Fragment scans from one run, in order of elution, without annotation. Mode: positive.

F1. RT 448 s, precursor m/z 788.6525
n	MZ	Int. (%)
1	115.110	18
2	173.152	100
3	231.196	87
4	232.201	25
5	233.171	16
6	289.236	34
7	407.301	16
8	425.300	16
9	771.576	23
10	772.587	18

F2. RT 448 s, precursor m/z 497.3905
n	MZ	Int. (%)
1	171.097	43
2	177.091	41
3	195.122	43
4	217.198	39
5	227.092	41
6	297.239	39
7	302.278	39
8	381.287	55
9	479.398	68
10	495.341	100

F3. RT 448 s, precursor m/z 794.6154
n	MZ	Int. (%)
1	95.085	59
2	253.136	62
3	273.174	65
4	338.110	62
5	339.083	62
6	415.222	62
7	563.368	100
8	569.781	70
9	774.604	62
10	791.634	78

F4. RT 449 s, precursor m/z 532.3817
n	MZ	Int. (%)
1	239.152	10
2	257.176	12
3	309.268	11
4	435.369	100
5	436.371	41
6	437.384	11
7	452.395	80
8	453.396	11
9	454.402	10
10	457.346	11

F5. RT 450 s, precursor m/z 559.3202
n	MZ	Int. (%)
1	145.101	24
2	160.948	23
3	175.093	29
4	283.154	36
5	309.277	100
6	310.282	43
7	439.343	24
8	480.425	50
9	547.894	25
10	556.317	24

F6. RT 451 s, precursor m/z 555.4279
n	MZ	Int. (%)
1	283.226	47
2	309.280	98
3	310.282	55
4	439.347	52
5	473.329	39
6	479.329	38
7	479.401	59
8	549.355	100
9	549.864	61
10	553.269	72

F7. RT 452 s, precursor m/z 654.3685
n	MZ	Int. (%)
1	135.101	5
2	177.117	5
3	337.026	27
4	393.083	17
5	575.426	6
6	581.240	9
7	615.389	6
8	637.304	100
9	638.308	38
10	639.309	12

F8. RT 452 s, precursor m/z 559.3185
n	MZ	Int. (%)
1	116.109	65
2	121.106	55
3	165.094	62
4	169.067	57
5	245.143	72
6	309.271	75
7	310.286	100
8	347.259	67
9	455.340	95
10	517.027	57

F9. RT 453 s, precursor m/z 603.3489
n	MZ	Int. (%)
1	142.937	87
2	151.036	62
3	239.085	51
4	265.099	60
5	325.217	63
6	483.365	84
7	484.378	68
8	523.423	54
9	524.450	84
10	525.462	100

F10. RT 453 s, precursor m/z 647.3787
n	MZ	Int. (%)
1	110.067	31
2	142.939	32
3	169.088	34
4	177.112	53
5	279.822	32
6	355.728	34
7	527.391	100
8	528.396	39
9	639.418	39
10	643.003	39

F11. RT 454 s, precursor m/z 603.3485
n	MZ	Int. (%)
1	125.100	81
2	291.166	47
3	334.901	49
4	372.221	51
5	455.324	59
6	483.366	53
7	523.430	100
8	524.443	81
9	585.905	57
10	601.404	91

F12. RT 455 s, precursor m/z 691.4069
n	MZ	Int. (%)
1	177.111	47
2	283.112	47
3	309.135	64
4	571.414	100
5	572.421	43
6	574.422	41
7	671.522	43
8	687.543	40
9	688.537	63
10	689.494	66

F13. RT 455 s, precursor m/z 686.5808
n	MZ	Int. (%)
1	133.087	14
2	177.114	13
3	233.066	17
4	309.168	12
5	459.276	13
6	525.452	12
7	571.422	37
8	589.428	100
9	590.427	25
10	669.512	38

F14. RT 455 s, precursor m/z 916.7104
n	MZ	Int. (%)
1	247.933	18
2	250.908	23
3	309.279	100
4	321.928	24
5	339.937	17
6	453.952	17
7	545.962	17
8	657.966	19
9	677.978	89
10	789.986	83

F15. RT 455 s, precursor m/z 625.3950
n	MZ	Int. (%)
1	95.086	6
2	283.218	8
3	283.265	37
4	285.267	6
5	365.153	6
6	381.291	6
7	545.402	100
8	546.407	21
9	547.405	15
10	609.455	12

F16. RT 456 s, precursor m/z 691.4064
n	MZ	Int. (%)
1	239.086	19
2	283.109	14
3	337.105	14
4	571.416	100
5	572.420	38
6	587.407	15
7	591.437	12
8	611.478	11
9	680.980	11
10	689.498	11

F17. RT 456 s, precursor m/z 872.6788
n	MZ	Int. (%)
1	113.105	11
2	223.166	10
3	309.278	100
4	310.283	38
5	311.284	16
6	397.049	10
7	480.229	9
8	829.152	10
9	855.610	18
10	856.603	12

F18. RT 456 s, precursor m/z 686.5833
n	MZ	Int. (%)
1	221.133	8
2	437.300	8
3	461.319	8
4	571.418	20
5	587.171	8
6	589.429	100
7	590.429	33
8	591.432	16
9	605.414	12
10	670.511	15

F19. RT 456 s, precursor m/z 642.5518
n	MZ	Int. (%)
1	105.071	19
2	133.090	23
3	177.111	32
4	224.168	18
5	455.352	26
6	527.384	21
7	562.376	24
8	582.461	27
9	625.488	100
10	626.492	26

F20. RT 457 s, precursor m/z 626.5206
n	MZ	Int. (%)
1	126.043	8
2	173.119	8
3	177.113	12
4	283.262	31
5	284.260	11
6	545.403	100
7	546.404	38
8	547.407	19
9	610.428	9
10	623.454	9

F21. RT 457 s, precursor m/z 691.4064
n	MZ	Int. (%)
1	142.940	20
2	337.103	16
3	391.277	16
4	413.294	28
5	571.420	100
6	589.426	24
7	591.433	21
8	611.471	43
9	612.490	24
10	689.453	19

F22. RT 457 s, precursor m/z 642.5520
n	MZ	Int. (%)
1	177.114	26
2	265.164	45
3	317.707	32
4	321.232	32
5	415.257	40
6	581.467	25
7	625.489	100
8	626.495	73
9	633.385	25
10	639.460	30

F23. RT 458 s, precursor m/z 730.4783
n	MZ	Int. (%)
1	133.087	4
2	615.440	10
3	633.454	100
4	634.457	39
5	635.462	9

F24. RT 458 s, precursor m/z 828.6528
n	MZ	Int. (%)
1	115.111	26
2	117.089	13
3	173.154	61
4	231.196	36
5	233.176	13
6	309.278	100
7	310.280	23
8	349.256	16
9	825.438	24
10	825.536	13

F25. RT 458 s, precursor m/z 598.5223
n	MZ	Int. (%)
1	177.111	19
2	221.137	26
3	265.169	13
4	299.292	12
5	301.210	28
6	327.201	12
7	343.318	12
8	371.225	10
9	581.462	100
10	582.465	29

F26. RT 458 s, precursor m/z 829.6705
n	MZ	Int. (%)
1	115.111	30
2	173.153	100
3	174.156	8
4	231.196	49
5	232.200	9
6	233.177	8
7	289.239	15
8	309.276	27
9	405.321	15
10	811.585	14

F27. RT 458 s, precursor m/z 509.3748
n	MZ	Int. (%)
1	109.066	29
2	239.235	100
3	257.248	58
4	275.259	46
5	283.181	44
6	427.336	65
7	449.791	27
8	467.327	33
9	493.412	25
10	506.346	25

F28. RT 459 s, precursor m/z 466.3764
n	MZ	Int. (%)
1	99.139	53
2	155.146	53
3	197.127	53
4	209.110	80
5	239.155	91
6	422.866	60
7	445.361	62
8	446.373	58
9	463.338	56
10	464.341	100

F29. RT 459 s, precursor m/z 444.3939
n	MZ	Int. (%)
1	151.096	14
2	188.128	100
3	206.139	16
4	294.231	16
5	382.360	17
6	401.145	17
7	428.321	13
8	441.224	81
9	441.323	14
10	442.229	68

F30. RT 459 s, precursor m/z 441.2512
n	MZ	Int. (%)
1	111.969	15
2	125.116	14
3	151.096	25
4	187.148	17
5	188.129	100
6	217.099	14
7	310.151	15
8	401.299	24
9	402.313	20
10	439.321	33

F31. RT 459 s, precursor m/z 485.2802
n	MZ	Int. (%)
1	141.113	61
2	173.080	27
3	213.113	60
4	231.121	61
5	233.196	31
6	279.154	29
7	313.271	47
8	482.330	53
9	482.363	100
10	483.375	35

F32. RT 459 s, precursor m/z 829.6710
n	MZ	Int. (%)
1	115.111	25
2	117.090	27
3	173.153	100
4	174.156	26
5	231.197	80
6	232.199	15
7	233.173	16
8	289.236	30
9	347.275	14
10	419.244	15

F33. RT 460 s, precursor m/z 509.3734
n	MZ	Int. (%)
1	109.102	15
2	121.104	11
3	133.084	13
4	177.113	17
5	283.177	35
6	299.291	17
7	427.341	19
8	493.409	100
9	494.413	35
10	495.400	12

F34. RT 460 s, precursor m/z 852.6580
n	MZ	Int. (%)
1	116.115	19
2	173.156	19
3	365.138	21
4	369.257	21
5	441.228	48
6	757.528	21
7	760.578	32
8	848.661	100
9	849.666	27
10	850.671	24

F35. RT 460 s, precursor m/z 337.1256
n	MZ	Int. (%)
1	199.182	64
2	203.180	53
3	213.150	53
4	257.239	61
5	259.079	69
6	266.245	56
7	294.725	64
8	303.240	61
9	335.214	100
10	335.250	81

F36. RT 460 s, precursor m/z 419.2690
n	MZ	Int. (%)
1	107.088	10
2	177.112	10
3	188.130	11
4	195.123	23
5	271.261	22
6	318.301	10
7	339.286	100
8	340.291	37
9	405.342	12
10	405.373	10

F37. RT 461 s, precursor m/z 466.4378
n	MZ	Int. (%)
1	133.085	23
2	141.162	8
3	239.149	32
4	299.290	10
5	300.300	21
6	339.289	8
7	343.310	9
8	383.316	18
9	449.386	100
10	450.384	35

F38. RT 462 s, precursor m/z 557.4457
n	MZ	Int. (%)
1	133.084	35
2	223.064	72
3	299.054	35
4	371.102	65
5	372.099	46
6	373.096	79
7	548.896	100
8	549.398	42
9	549.903	46
10	554.417	39

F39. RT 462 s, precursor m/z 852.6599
n	MZ	Int. (%)
1	339.287	45
2	383.322	37
3	419.245	57
4	420.239	39
5	441.228	100
6	509.337	38
7	758.516	62
8	848.654	86
9	849.507	39
10	849.648	38

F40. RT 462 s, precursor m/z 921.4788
n	MZ	Int. (%)
1	238.954	25
2	319.938	32
3	321.930	39
4	429.955	18
5	433.943	19
6	453.951	24
7	565.961	46
8	677.975	92
9	789.986	100
10	790.988	19

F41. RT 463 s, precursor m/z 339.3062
n	MZ	Int. (%)
1	97.065	10
2	257.099	12
3	259.217	10
4	303.299	11
5	337.104	100

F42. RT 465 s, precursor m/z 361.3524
n	MZ	Int. (%)
1	105.034	29
2	115.061	9
3	151.098	18
4	163.075	100
5	164.081	13
6	165.081	9
7	211.245	8
8	339.224	9
9	341.305	8
10	357.981	7

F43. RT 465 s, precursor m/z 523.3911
n	MZ	Int. (%)
1	104.081	32
2	125.096	32
3	127.074	35
4	142.937	32
5	179.105	35
6	309.276	35
7	314.274	43
8	489.361	43
9	521.212	79
10	521.346	100

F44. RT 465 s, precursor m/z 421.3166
n	MZ	Int. (%)
1	133.084	46
2	147.117	22
3	195.124	73
4	196.124	28
5	299.295	23
6	339.288	81
7	341.298	22
8	381.209	31
9	405.356	100
10	406.359	28

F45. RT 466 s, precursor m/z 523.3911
n	MZ	Int. (%)
1	112.089	33
2	237.935	28
3	265.263	42
4	309.280	96
5	310.280	50
6	382.208	49
7	489.355	32
8	508.436	40
9	521.217	96
10	521.350	100

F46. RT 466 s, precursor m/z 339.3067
n	MZ	Int. (%)
1	143.980	7
2	144.991	7
3	154.992	7
4	157.101	7
5	163.085	8
6	169.155	7
7	203.016	8
8	303.301	11
9	321.310	7
10	337.104	100

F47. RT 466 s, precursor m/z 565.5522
n	MZ	Int. (%)
1	109.101	9
2	199.163	8
3	247.243	17
4	265.252	100
5	266.255	25
6	283.264	31
7	284.267	10
8	309.280	16
9	529.499	22
10	547.505	14

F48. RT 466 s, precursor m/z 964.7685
n	MZ	Int. (%)
1	199.125	52
2	214.013	54
3	265.169	48
4	291.264	48
5	523.370	54
6	921.997	50
7	947.693	81
8	948.698	52
9	961.795	100
10	962.607	48

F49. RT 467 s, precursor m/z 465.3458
n	MZ	Int. (%)
1	144.076	56
2	184.129	56
3	231.173	54
4	314.275	54
5	337.169	90
6	354.187	71
7	383.316	100
8	384.316	60
9	463.338	60
10	463.387	67

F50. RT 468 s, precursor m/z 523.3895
n	MZ	Int. (%)
1	95.086	33
2	227.170	21
3	257.250	31
4	283.175	27
5	309.284	48
6	479.397	53
7	480.401	29
8	489.358	37
9	507.418	21
10	521.346	100

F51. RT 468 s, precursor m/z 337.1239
n	MZ	Int. (%)
1	105.037	96
2	125.998	88
3	167.144	96
4	252.084	84
5	306.277	100
6	321.318	56
7	335.219	64

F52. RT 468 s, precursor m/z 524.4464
n	MZ	Int. (%)
1	125.094	50
2	131.106	45
3	283.173	76
4	315.290	45
5	479.394	100
6	480.392	38
7	507.423	74
8	509.420	39
9	521.207	53
10	521.348	92

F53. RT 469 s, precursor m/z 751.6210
n	MZ	Int. (%)
1	115.110	79
2	117.089	100
3	173.153	73
4	231.198	59
5	289.235	66
6	365.136	84
7	503.349	64
8	743.069	61
9	748.575	61
10	749.389	50

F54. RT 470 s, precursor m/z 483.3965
n	MZ	Int. (%)
1	133.086	30
2	153.183	10
3	189.115	23
4	239.236	11
5	407.332	14
6	435.369	23
7	436.371	13
8	480.346	12
9	480.385	20
10	481.365	100

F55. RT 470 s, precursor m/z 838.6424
n	MZ	Int. (%)
1	226.256	18
2	227.029	19
3	337.105	37
4	437.238	18
5	467.261	20
6	494.383	20
7	523.361	32
8	529.275	33
9	834.647	100
10	835.636	26

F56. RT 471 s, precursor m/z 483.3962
n	MZ	Int. (%)
1	125.098	13
2	133.085	10
3	141.114	14
4	177.114	13
5	191.127	11
6	195.121	12
7	227.127	32
8	435.360	13
9	480.389	18
10	481.365	100

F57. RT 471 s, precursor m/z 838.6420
n	MZ	Int. (%)
1	136.085	45
2	201.162	53
3	308.228	49
4	313.328	45
5	338.103	49
6	365.126	57
7	381.290	75
8	423.209	51
9	834.645	84
10	835.639	100

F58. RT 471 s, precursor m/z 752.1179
n	MZ	Int. (%)
1	115.110	20
2	117.089	21
3	173.155	32
4	174.160	10
5	231.199	9
6	365.140	9
7	743.560	9
8	744.060	9
9	749.537	100
10	750.546	42

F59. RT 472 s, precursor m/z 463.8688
n	MZ	Int. (%)
1	173.151	15
2	231.193	9
3	383.315	100
4	384.319	29
5	452.850	11
6	453.346	7
7	453.858	8
8	455.328	24
9	455.828	20
10	456.332	8

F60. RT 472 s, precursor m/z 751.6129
n	MZ	Int. (%)
1	749.539	100

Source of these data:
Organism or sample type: Homo sapiens
Instrument: maXis
This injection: material: skin swab
Title: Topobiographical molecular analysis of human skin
